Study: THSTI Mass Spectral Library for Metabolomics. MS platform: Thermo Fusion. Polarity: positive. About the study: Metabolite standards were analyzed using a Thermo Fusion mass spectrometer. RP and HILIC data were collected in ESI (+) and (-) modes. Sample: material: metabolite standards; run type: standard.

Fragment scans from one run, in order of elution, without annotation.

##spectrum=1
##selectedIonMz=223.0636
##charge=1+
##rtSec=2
#mz;I(rel)
72.9780;53
172.1232;55
192.9309;58
209.0129;100
END

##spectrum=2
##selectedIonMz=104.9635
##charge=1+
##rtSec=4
#mz;I(rel)
59.8879;6
81.0007;16
90.9480;36
91.0582;100
93.0376;5
95.0136;5
95.0166;20
95.0499;27
96.9957;17
103.0549;7
END

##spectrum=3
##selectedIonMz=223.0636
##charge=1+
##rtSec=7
#mz;I(rel)
80.9701;30
83.1090;30
209.0126;100
209.1496;30
END

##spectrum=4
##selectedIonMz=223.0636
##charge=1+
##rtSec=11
#mz;I(rel)
58.9784;24
66.9362;31
95.9061;24
110.1180;28
122.8365;25
124.9791;25
129.1682;27
207.0345;35
209.0127;100
END

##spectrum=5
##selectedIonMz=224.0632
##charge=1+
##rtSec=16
#mz;I(rel)
54.5213;14
56.1950;16
68.6496;18
85.2701;18
91.3477;13
97.9487;14
100.9891;15
173.5191;100
209.0126;29
218.3833;15
END

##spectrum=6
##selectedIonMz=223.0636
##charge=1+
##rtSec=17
#mz;I(rel)
64.0029;19
109.1406;20
129.0946;20
203.9553;20
209.0132;100
END

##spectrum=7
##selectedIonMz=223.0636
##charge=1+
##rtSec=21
#mz;I(rel)
65.0662;20
70.0218;20
71.9579;19
91.0581;30
107.8772;21
122.0125;20
160.8367;19
209.0133;100
211.0168;20
END

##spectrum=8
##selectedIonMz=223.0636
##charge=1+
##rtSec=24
#mz;I(rel)
54.8929;16
61.9035;20
64.9607;17
75.9853;18
186.0541;22
209.0133;100
END

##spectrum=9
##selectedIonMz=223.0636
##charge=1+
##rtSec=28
#mz;I(rel)
99.8586;17
111.9094;17
118.0194;17
144.1516;16
209.0032;17
209.0137;100
END

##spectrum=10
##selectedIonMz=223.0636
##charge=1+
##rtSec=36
#mz;I(rel)
53.9668;19
87.9833;18
135.9369;21
209.0134;100
END

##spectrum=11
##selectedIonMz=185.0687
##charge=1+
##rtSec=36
#mz;I(rel)
63.9753;6
75.6641;6
79.7993;7
81.8070;7
89.8195;6
92.4237;7
116.9725;18
117.9807;13
173.5200;100
173.5290;25
END

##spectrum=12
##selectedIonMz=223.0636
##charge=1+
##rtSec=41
#mz;I(rel)
59.0672;16
91.0583;18
114.1141;17
201.9661;17
209.0133;100
END

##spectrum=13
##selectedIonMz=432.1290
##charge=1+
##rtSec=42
#mz;I(rel)
170.0135;10
176.0308;33
186.0898;8
206.0349;10
224.0462;8
255.0669;16
271.0973;8
301.0710;64
319.0815;100
415.1486;8
END

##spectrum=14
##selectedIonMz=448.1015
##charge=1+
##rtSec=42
#mz;I(rel)
132.0665;18
132.9173;11
188.0022;37
203.9969;14
226.0416;17
227.0484;10
253.0284;13
271.0391;19
286.1819;10
317.0437;100
END

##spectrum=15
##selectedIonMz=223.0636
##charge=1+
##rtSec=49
#mz;I(rel)
57.1517;20
68.8326;22
74.8863;20
76.9611;20
112.2307;20
127.3705;20
149.0243;18
156.5079;20
173.5193;100
216.7414;19
END

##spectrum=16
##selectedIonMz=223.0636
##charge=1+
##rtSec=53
#mz;I(rel)
62.9550;50
65.9187;55
103.1379;45
154.2026;52
209.0130;100
END

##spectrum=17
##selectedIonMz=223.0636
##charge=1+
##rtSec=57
#mz;I(rel)
60.5924;16
74.3815;16
88.5412;17
99.8124;18
105.7279;16
110.8190;18
124.4413;19
134.4174;16
173.5236;100
209.0133;91
END

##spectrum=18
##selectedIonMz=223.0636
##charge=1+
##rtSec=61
#mz;I(rel)
52.9372;43
57.9678;39
74.9521;49
141.0552;44
157.1327;40
192.9666;59
209.0129;100
END

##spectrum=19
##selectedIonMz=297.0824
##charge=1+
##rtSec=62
#mz;I(rel)
56.9177;9
129.0214;9
134.8798;10
196.9482;11
244.1055;10
266.2585;10
267.0018;54
283.0314;100
END

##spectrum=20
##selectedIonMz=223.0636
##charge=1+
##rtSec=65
#mz;I(rel)
59.0455;15
60.8865;16
112.0667;17
166.0687;16
191.7955;19
209.0134;100
END

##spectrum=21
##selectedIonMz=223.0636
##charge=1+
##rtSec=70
#mz;I(rel)
50.5967;8
54.7056;8
109.7948;8
111.8485;10
113.5937;8
125.4425;9
162.3194;9
163.1473;9
173.5233;100
209.0134;45
END

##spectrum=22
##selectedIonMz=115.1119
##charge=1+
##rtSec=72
#mz;I(rel)
54.0664;7
69.0590;6
81.0008;12
83.8709;6
90.9483;10
91.0582;100
95.0166;9
96.9958;14
108.9590;9
END

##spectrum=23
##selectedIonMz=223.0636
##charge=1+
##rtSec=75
#mz;I(rel)
67.9374;20
83.8832;22
117.0017;24
209.0136;100
END

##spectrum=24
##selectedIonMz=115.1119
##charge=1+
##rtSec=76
#mz;I(rel)
50.0786;5
55.0368;4
81.0008;10
90.9483;18
91.0582;100
95.0164;7
96.9958;9
END

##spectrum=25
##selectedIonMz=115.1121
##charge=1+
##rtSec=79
#mz;I(rel)
81.0008;15
90.9484;11
91.0582;100
93.0134;6
93.0376;6
95.0170;7
96.9960;11
108.9590;7
109.0236;5
END

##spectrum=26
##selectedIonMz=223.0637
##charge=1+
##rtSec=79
#mz;I(rel)
91.0580;19
101.8580;18
147.9772;18
172.8113;20
178.9383;19
205.1978;18
209.0029;16
209.0132;100
END

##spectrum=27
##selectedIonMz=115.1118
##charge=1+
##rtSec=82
#mz;I(rel)
81.0008;6
83.0000;4
84.8973;4
90.8767;4
90.9483;18
91.0577;100
95.0166;9
96.9959;17
105.0740;5
108.9592;6
END

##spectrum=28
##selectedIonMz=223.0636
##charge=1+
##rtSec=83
#mz;I(rel)
71.9181;20
122.1182;18
149.0243;18
165.0228;19
176.8883;17
209.0133;100
END

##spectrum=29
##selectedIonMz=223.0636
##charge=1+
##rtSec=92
#mz;I(rel)
91.0580;23
149.0239;23
181.9625;21
188.7833;21
209.0132;100
END

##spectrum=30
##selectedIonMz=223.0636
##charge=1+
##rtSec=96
#mz;I(rel)
70.4619;16
78.4254;17
87.8414;17
91.0581;19
155.4875;19
173.5236;100
187.2787;16
187.4189;19
209.0028;18
209.0135;95
END

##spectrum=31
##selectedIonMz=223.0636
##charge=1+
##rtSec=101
#mz;I(rel)
91.0580;20
184.9242;20
203.8791;18
209.0132;100
217.2353;16
END

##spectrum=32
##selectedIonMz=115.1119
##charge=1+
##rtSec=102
#mz;I(rel)
81.0008;10
90.9485;18
91.0577;100
95.0166;14
96.9958;12
108.9590;6
END

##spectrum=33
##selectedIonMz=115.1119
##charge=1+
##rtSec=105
#mz;I(rel)
81.0009;6
83.0330;5
90.9483;9
91.0582;100
92.0576;7
95.0165;18
96.9958;11
END

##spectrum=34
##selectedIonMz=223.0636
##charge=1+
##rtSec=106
#mz;I(rel)
63.8880;16
66.9369;15
83.0694;15
148.0855;18
209.0134;100
END

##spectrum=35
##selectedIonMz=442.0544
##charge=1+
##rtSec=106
#mz;I(rel)
155.9746;7
221.0011;10
239.0115;100
240.0181;6
267.0065;41
285.0170;64
313.0121;11
END

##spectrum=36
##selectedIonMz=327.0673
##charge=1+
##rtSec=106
#mz;I(rel)
88.9500;7
98.9848;9
152.0204;23
170.0300;100
188.0419;32
207.0616;62
216.0364;9
225.0733;21
233.9026;7
253.0691;30
END

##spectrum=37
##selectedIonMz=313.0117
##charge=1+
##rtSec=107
#mz;I(rel)
155.9744;24
173.9862;30
219.9920;5
221.0031;6
239.0116;100
285.0194;4
END

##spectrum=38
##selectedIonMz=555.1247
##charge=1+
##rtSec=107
#mz;I(rel)
167.9980;7
186.0075;44
204.0182;26
246.1776;5
251.0352;7
269.0444;31
297.0394;64
315.0505;100
316.0525;4
384.7046;4
END

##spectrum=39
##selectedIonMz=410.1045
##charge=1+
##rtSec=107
#mz;I(rel)
52.8984;6
84.0449;8
207.0615;100
208.0623;5
225.0737;10
253.0670;90
271.0641;6
271.0772;37
338.2892;5
385.0907;7
END

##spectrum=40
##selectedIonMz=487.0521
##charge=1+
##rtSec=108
#mz;I(rel)
156.9832;7
194.0147;10
224.0255;6
240.0194;100
257.9941;6
268.0148;42
286.0272;9
289.7620;6
313.0141;9
314.0222;32
END

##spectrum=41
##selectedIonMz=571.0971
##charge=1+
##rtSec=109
#mz;I(rel)
118.0804;9
144.9591;10
239.0134;30
267.0084;49
285.0172;86
311.1111;10
313.0125;100
314.0201;9
380.1344;9
533.6401;10
END

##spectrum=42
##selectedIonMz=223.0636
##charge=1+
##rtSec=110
#mz;I(rel)
56.9528;25
91.0582;32
92.8956;29
114.0833;28
209.0128;100
END

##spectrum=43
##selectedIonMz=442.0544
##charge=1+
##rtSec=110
#mz;I(rel)
56.9547;4
121.8436;4
155.9753;5
221.0023;5
239.0115;100
267.0065;38
285.0172;69
313.0137;6
412.3009;4
END

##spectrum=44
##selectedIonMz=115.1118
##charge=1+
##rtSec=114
#mz;I(rel)
57.8949;5
81.0008;15
90.9485;23
91.0576;100
92.0577;6
95.0167;11
96.9959;12
98.9495;6
108.9589;6
109.0141;5
END

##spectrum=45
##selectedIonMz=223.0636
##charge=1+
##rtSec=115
#mz;I(rel)
50.2573;15
53.7700;18
88.7159;20
107.4875;17
128.8535;16
166.2062;18
173.5217;100
209.0133;39
209.6179;18
END

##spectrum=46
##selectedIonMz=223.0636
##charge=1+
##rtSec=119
#mz;I(rel)
72.0914;21
72.9518;21
78.0067;20
136.8380;21
203.9027;23
209.0131;100
220.9874;26
END

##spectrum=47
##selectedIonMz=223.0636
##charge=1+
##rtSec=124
#mz;I(rel)
86.8944;27
173.1544;24
209.0130;100
212.8781;27
END

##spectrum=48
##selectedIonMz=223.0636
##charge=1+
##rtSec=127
#mz;I(rel)
52.6702;22
53.8732;21
62.3526;21
72.0586;20
107.2614;23
108.7144;21
130.0631;21
132.7635;24
156.4873;27
173.5201;100
END

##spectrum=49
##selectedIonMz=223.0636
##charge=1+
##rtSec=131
#mz;I(rel)
72.9266;26
110.9483;25
136.0208;24
141.1515;26
204.0677;25
209.0126;100
END

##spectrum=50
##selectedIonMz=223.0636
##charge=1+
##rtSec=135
#mz;I(rel)
72.9878;19
103.0947;20
135.0719;20
153.0894;22
209.0133;100
END

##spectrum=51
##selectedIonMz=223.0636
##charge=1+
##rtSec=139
#mz;I(rel)
51.9488;17
62.9445;16
91.0580;20
93.9103;15
101.9209;16
132.1612;23
149.0246;22
165.0857;21
209.0133;100
END

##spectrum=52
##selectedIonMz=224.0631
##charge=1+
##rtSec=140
#mz;I(rel)
59.0667;77
62.0422;94
77.0659;100
82.9700;91
132.1366;83
183.9608;95
END

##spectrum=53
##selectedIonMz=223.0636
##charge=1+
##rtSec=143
#mz;I(rel)
60.0675;14
119.9695;16
159.0166;15
160.1285;17
198.2119;16
208.0254;15
209.0134;100
210.9134;15
END

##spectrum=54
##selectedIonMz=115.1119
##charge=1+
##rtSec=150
#mz;I(rel)
71.0101;4
81.0008;8
90.9485;20
91.0582;100
93.0374;6
95.0165;12
96.9960;19
108.9589;6
END

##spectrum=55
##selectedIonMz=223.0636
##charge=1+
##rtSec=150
#mz;I(rel)
67.9229;17
88.4847;19
129.7195;18
166.5740;18
173.5255;85
183.0730;17
209.0132;100
END

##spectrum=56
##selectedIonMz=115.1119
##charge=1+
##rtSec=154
#mz;I(rel)
74.9771;5
80.9984;5
81.0010;18
90.9485;24
91.0576;100
95.0165;8
96.9958;13
108.9592;6
END

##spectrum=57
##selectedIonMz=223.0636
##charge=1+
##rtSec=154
#mz;I(rel)
59.8907;17
88.9761;15
98.8555;15
124.0012;16
204.2056;15
209.0131;100
END

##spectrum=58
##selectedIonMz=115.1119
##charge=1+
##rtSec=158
#mz;I(rel)
81.0009;10
83.9558;5
90.9485;29
91.0582;100
93.0372;5
95.0165;7
96.9960;22
END

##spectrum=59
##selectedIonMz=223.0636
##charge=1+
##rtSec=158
#mz;I(rel)
50.4308;18
58.8887;17
62.3719;17
64.0042;19
70.4085;18
122.7236;19
123.4810;18
173.5231;100
192.5719;19
209.0131;76
END

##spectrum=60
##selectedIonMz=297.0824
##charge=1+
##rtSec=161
#mz;I(rel)
50.6590;6
67.1722;7
67.4668;6
84.4906;6
112.6268;8
154.6675;6
173.5239;45
225.0445;11
266.9992;45
283.0308;100
END

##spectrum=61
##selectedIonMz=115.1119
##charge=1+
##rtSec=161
#mz;I(rel)
57.0688;4
79.0215;7
81.0008;5
90.9485;23
91.0582;100
92.0580;5
95.0166;8
96.9960;16
END

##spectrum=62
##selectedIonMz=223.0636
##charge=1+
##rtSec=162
#mz;I(rel)
59.0752;37
152.8304;42
209.0130;100
219.7506;45
END

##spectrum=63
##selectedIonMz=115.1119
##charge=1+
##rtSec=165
#mz;I(rel)
81.0008;4
90.9484;20
91.0582;100
92.0576;4
95.0166;8
96.9960;19
108.9591;6
112.0743;4
END

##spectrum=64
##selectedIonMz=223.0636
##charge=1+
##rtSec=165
#mz;I(rel)
66.8051;22
73.8567;17
83.6872;17
133.5900;15
134.4818;16
135.0533;17
151.6021;17
173.5207;100
193.5368;18
209.0131;66
END

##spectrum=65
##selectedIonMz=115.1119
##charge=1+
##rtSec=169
#mz;I(rel)
52.0477;5
90.9457;4
90.9485;21
91.0582;100
92.0580;6
96.9959;16
108.9590;7
END

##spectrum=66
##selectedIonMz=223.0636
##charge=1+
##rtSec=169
#mz;I(rel)
61.5797;13
79.1596;16
82.3271;15
92.7744;16
122.9570;17
170.4965;17
173.5208;100
203.4033;17
209.0135;72
END

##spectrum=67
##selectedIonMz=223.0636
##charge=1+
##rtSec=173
#mz;I(rel)
77.0698;18
91.0581;24
195.1229;19
209.0133;100
END

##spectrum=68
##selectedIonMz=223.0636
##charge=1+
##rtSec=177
#mz;I(rel)
52.9626;19
75.9944;19
81.9420;19
84.0596;16
91.0579;26
113.0378;17
120.0112;15
123.1384;17
140.9421;16
209.0132;100
END

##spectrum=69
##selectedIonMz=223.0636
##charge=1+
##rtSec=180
#mz;I(rel)
91.0581;24
113.8458;24
174.8134;23
209.0132;100
END

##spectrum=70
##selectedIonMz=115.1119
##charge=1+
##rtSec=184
#mz;I(rel)
70.0062;4
81.0008;6
90.9484;17
91.0582;100
95.0165;17
96.9957;15
108.9591;7
END

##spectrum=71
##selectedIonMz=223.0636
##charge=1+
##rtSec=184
#mz;I(rel)
53.0672;15
146.1709;16
174.1178;19
180.9218;18
209.0132;100
END

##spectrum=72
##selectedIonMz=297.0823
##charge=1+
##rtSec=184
#mz;I(rel)
91.0579;21
175.1587;6
225.0447;7
266.9998;46
283.0305;100
END

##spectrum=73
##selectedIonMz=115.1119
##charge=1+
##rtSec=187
#mz;I(rel)
81.0009;7
90.9485;20
91.0582;100
92.0577;6
95.0166;9
96.9960;19
108.9592;5
END

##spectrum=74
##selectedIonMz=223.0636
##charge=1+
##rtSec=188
#mz;I(rel)
104.9410;24
107.9534;28
129.8745;24
209.0135;100
END

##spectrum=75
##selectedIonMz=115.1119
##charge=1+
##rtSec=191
#mz;I(rel)
57.0606;5
57.9032;5
59.0667;5
81.0010;7
90.9483;11
91.0582;100
93.0372;5
95.0163;7
96.9959;21
108.9588;8
END

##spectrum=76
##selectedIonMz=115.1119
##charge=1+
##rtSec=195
#mz;I(rel)
90.9485;24
91.0582;100
95.0164;7
96.9959;20
108.9591;12
END

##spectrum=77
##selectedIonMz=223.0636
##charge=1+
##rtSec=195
#mz;I(rel)
64.0411;27
64.8954;30
91.0582;28
149.0239;27
186.9990;22
209.0134;100
END

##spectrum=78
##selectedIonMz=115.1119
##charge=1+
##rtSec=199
#mz;I(rel)
69.9972;5
80.9514;5
80.9666;5
81.0008;10
90.9485;22
91.0582;100
92.0575;5
95.0165;10
96.9960;19
108.9592;6
END

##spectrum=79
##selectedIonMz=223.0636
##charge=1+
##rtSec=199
#mz;I(rel)
66.0600;18
72.0319;20
127.1116;24
155.1723;22
209.0132;100
220.2378;19
END

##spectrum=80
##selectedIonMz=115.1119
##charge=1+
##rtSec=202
#mz;I(rel)
79.9280;5
81.0008;7
90.9485;21
91.0582;100
95.0167;11
95.1294;5
96.9959;12
END

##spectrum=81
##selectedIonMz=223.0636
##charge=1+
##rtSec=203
#mz;I(rel)
50.3584;22
55.4532;20
66.5770;19
71.7597;20
130.8140;18
144.2846;19
170.1628;19
173.5206;100
209.0137;94
209.9786;21
END

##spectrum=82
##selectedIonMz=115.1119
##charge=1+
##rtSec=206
#mz;I(rel)
64.9739;5
81.0007;8
90.9484;20
91.0576;100
92.0577;6
95.0166;19
96.9957;11
108.9592;6
END

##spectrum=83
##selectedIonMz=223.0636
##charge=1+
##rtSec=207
#mz;I(rel)
63.9788;28
79.9038;32
84.0690;30
94.1240;32
209.0129;100
END

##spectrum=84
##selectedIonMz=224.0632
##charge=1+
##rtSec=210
#mz;I(rel)
83.1110;50
129.9675;49
209.0128;100
214.8930;51
END

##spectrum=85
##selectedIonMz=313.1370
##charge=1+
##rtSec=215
#mz;I(rel)
84.9600;48
168.0632;100
168.9937;30
186.0624;11
187.0030;63
205.0148;24
210.0631;36
211.0940;9
228.0737;24
253.1056;32
END

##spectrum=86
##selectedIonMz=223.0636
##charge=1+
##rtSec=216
#mz;I(rel)
69.8672;25
71.0739;25
75.4846;25
114.1468;22
144.4557;24
173.5176;53
173.5262;84
196.3061;30
209.0130;100
214.5323;24
END

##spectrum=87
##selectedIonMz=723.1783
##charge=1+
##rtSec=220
#mz;I(rel)
187.0036;12
204.8199;7
255.0300;7
263.0087;99
281.0196;100
309.9198;7
379.0594;30
385.4214;7
463.9557;7
532.8019;7
END

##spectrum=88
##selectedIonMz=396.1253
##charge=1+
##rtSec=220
#mz;I(rel)
55.9416;15
100.1041;19
168.0642;32
203.0421;16
238.0685;16
280.0649;18
280.0800;100
281.0824;16
385.7398;19
END

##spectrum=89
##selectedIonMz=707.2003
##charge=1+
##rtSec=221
#mz;I(rel)
107.8874;6
124.0645;5
185.0058;6
247.0316;50
251.0654;6
265.0422;100
337.0901;6
363.0802;18
457.1246;6
535.1660;5
END

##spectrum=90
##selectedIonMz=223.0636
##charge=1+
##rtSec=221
#mz;I(rel)
51.9211;40
55.9320;40
66.0488;48
83.9397;46
209.0134;100
END

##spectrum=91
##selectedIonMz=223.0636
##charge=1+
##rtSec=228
#mz;I(rel)
56.8970;54
118.0806;57
153.9920;52
179.8338;61
209.0129;100
END

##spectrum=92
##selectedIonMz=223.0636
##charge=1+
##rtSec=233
#mz;I(rel)
77.9305;48
94.9131;50
149.0244;100
204.8258;60
209.0128;84
END

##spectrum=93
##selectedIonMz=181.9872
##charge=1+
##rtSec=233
#mz;I(rel)
55.0394;18
91.9563;41
105.8601;22
119.9514;31
124.0517;100
130.9825;35
144.9990;21
145.9969;23
END

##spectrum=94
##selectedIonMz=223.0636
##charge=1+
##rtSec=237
#mz;I(rel)
51.0143;34
76.0305;32
110.9713;30
193.7854;29
209.0130;100
END

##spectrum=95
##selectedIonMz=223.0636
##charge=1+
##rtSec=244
#mz;I(rel)
84.4102;22
88.5371;22
117.5531;23
161.3273;22
173.3894;20
173.5242;100
185.2646;26
196.4458;21
196.5706;21
209.0133;88
END

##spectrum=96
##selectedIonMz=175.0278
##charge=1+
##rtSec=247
#mz;I(rel)
84.9600;27
91.0550;21
113.9647;15
118.0662;59
120.0454;25
128.0498;26
132.0455;100
133.0490;11
146.0602;79
147.0646;12
END

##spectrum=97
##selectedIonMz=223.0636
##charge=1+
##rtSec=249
#mz;I(rel)
84.9918;11
90.9484;11
111.9844;10
120.1135;9
123.1362;11
135.0555;100
160.0406;41
162.0561;16
163.0516;13
177.0673;55
END

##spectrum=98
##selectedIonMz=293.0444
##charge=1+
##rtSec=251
#mz;I(rel)
76.9274;9
119.1508;9
143.9956;9
156.1647;9
174.0233;11
192.0333;100
210.0453;60
210.8128;9
END

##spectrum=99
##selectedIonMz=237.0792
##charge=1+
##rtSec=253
#mz;I(rel)
76.1557;4
96.5654;4
127.3076;5
139.6204;5
140.2385;5
148.4948;5
173.5158;20
173.5251;100
204.0233;5
223.0651;22
END

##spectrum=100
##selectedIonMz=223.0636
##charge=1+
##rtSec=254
#mz;I(rel)
73.9044;81
87.0513;76
110.1217;100
125.9296;90
END
